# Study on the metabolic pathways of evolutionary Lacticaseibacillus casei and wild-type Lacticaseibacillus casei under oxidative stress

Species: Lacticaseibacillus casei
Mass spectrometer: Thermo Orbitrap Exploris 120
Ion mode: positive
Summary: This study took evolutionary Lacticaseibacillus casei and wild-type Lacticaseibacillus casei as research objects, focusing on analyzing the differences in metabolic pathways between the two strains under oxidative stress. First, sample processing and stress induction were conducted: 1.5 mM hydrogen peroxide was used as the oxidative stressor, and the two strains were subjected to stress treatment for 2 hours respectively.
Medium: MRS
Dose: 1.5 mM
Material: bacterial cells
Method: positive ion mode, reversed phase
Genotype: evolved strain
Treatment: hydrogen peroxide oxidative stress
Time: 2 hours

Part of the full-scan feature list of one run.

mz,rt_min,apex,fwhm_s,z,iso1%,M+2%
318.1957,3.80,2.2e6,4,-,-,-
652.3429,3.80,2.2e6,1,-,-,-
900.5741,3.80,2.1e6,1,-,-,-
821.4393,3.80,1.4e7,2,1,40,-
560.8377,3.80,1.3e7,3,2,73,-
397.7406,3.80,9.2e6,3,2,49,-
666.3727,3.80,7.2e6,3,2,66,-
88.0757,3.80,4.9e6,89,-,-,-
439.2527,3.80,3.4e6,2,-,-,-
481.2624,3.80,2.3e6,2,-,-,-
674.8867,3.81,1.3e7,3,2,73,-
72.8205,3.81,9.9e6,2,-,-,-
75.2663,3.81,7.1e6,1,-,-,-
72.8762,3.81,6.5e6,3,-,-,-
364.2435,3.81,4.9e6,2,-,-,-
682.3407,3.81,4.4e6,3,2,42,-
430.2432,3.81,4.3e6,2,-,-,-
683.3425,3.81,3.9e6,3,2,57,-
74.7123,3.81,3.7e6,3,-,-,-
777.4483,3.81,3.6e6,3,-,-,-
689.8962,3.81,3.3e6,5,-,-,-
72.9320,3.81,2.7e6,3,-,-,-
74.7681,3.81,2.6e6,3,-,-,-
348.7222,3.81,1.9e6,3,-,-,-
591.3639,3.81,1.3e7,3,2,55,-
73.7664,3.81,4.5e6,3,-,-,-
697.9037,3.81,4.4e6,3,-,-,-
763.8978,3.81,2.9e6,3,2,77,-
73.8222,3.81,2.8e6,3,-,-,-
437.2565,3.81,2.7e6,3,-,-,-
481.3174,3.82,5.4e6,2,2,55,-
705.3544,3.82,3.6e6,2,2,65,-
469.7791,3.82,3.0e6,2,-,-,-
213.1595,3.82,2.7e6,2,-,-,-
523.3277,3.82,2.7e6,1,-,-,-
511.7892,3.82,2.3e6,3,-,-,-
400.2724,3.82,2.2e6,1,-,-,-
649.0510,3.82,1.9e6,2,-,-,-
75.2664,3.82,9.2e6,2,-,-,-
916.5686,3.82,6.6e6,2,1,52,-
838.5008,3.82,5.4e6,2,1,47,-
76.2123,3.82,3.8e6,3,-,-,-
737.4540,3.82,3.3e6,2,-,-,-
703.8520,3.82,2.8e6,3,-,-,-
616.3558,3.82,2.3e6,3,-,-,-
461.2653,3.82,2.2e6,2,-,-,-
759.4357,3.82,2.1e6,1,-,-,-
754.4794,3.83,1.4e7,2,1,43,12
411.2403,3.83,1.4e7,2,2,47,-
377.7432,3.83,1.2e7,2,2,37,-
419.7537,3.83,1.0e7,2,2,45,-
451.9326,3.83,9.4e6,3,3,79,-
688.3849,3.83,7.4e6,2,2,59,-
386.2564,3.83,7.4e6,2,2,40,-
138.0549,3.83,7.1e6,2,-,-,-
75.3221,3.83,6.0e6,3,-,-,-
710.3978,3.83,5.3e6,2,2,97,-
614.3031,3.83,4.9e6,2,-,-,-
208.0966,3.83,4.5e6,2,-,-,-
696.4363,3.83,4.4e6,5,-,-,-
704.3536,3.83,4.0e6,2,2,57,-
77.1583,3.83,3.8e6,3,-,-,-
76.2681,3.83,2.7e6,3,-,-,-
437.5912,3.83,2.4e6,3,-,-,-
75.3779,3.83,2.4e6,3,-,-,-
77.2140,3.83,2.3e6,3,-,-,-
467.6109,3.83,2.3e6,3,-,-,-
593.8415,3.83,2.2e6,3,2,63,-
457.9425,3.83,2.1e6,3,-,-,-
725.8650,3.83,2.0e6,2,1,69,-
718.9128,3.83,1.1e7,3,2,89,-
77.7123,3.83,8.0e6,2,-,-,-
77.7681,3.83,5.7e6,2,-,-,-
120.0443,3.83,4.3e6,2,-,-,-
79.6042,3.83,4.2e6,3,-,-,-
78.6583,3.83,4.0e6,2,-,-,-
592.3910,3.83,3.7e6,2,-,-,-
727.3683,3.83,3.5e6,2,-,-,-
607.3375,3.83,3.4e6,3,2,80,-
698.4064,3.83,3.3e6,1,-,-,-
79.6599,3.83,3.0e6,3,-,-,-
726.3675,3.83,3.0e6,2,2,46,-
647.3736,3.83,2.9e6,3,3,83,-
643.8476,3.83,2.8e6,3,-,-,-
78.7140,3.83,2.4e6,2,-,-,-
77.8238,3.83,2.2e6,2,-,-,-
526.2710,3.83,2.0e6,3,-,-,-
522.8115,3.84,1.4e7,2,2,60,-
503.3300,3.84,3.8e6,1,-,-,-
477.9588,3.84,3.6e6,2,-,-,-
615.8546,3.84,3.0e6,4,-,-,-
545.3422,3.84,2.5e6,1,-,-,-
711.9099,3.84,2.3e6,5,-,-,-
491.7917,3.84,2.0e6,2,-,-,-
489.3141,3.84,1.4e7,3,2,55,-
391.2432,3.84,1.3e7,2,2,38,-
605.8660,3.84,4.7e6,2,-,-,-
487.6276,3.84,4.3e6,3,-,-,-
882.5273,3.84,3.3e6,2,-,-,-
457.6078,3.84,3.3e6,3,-,-,-
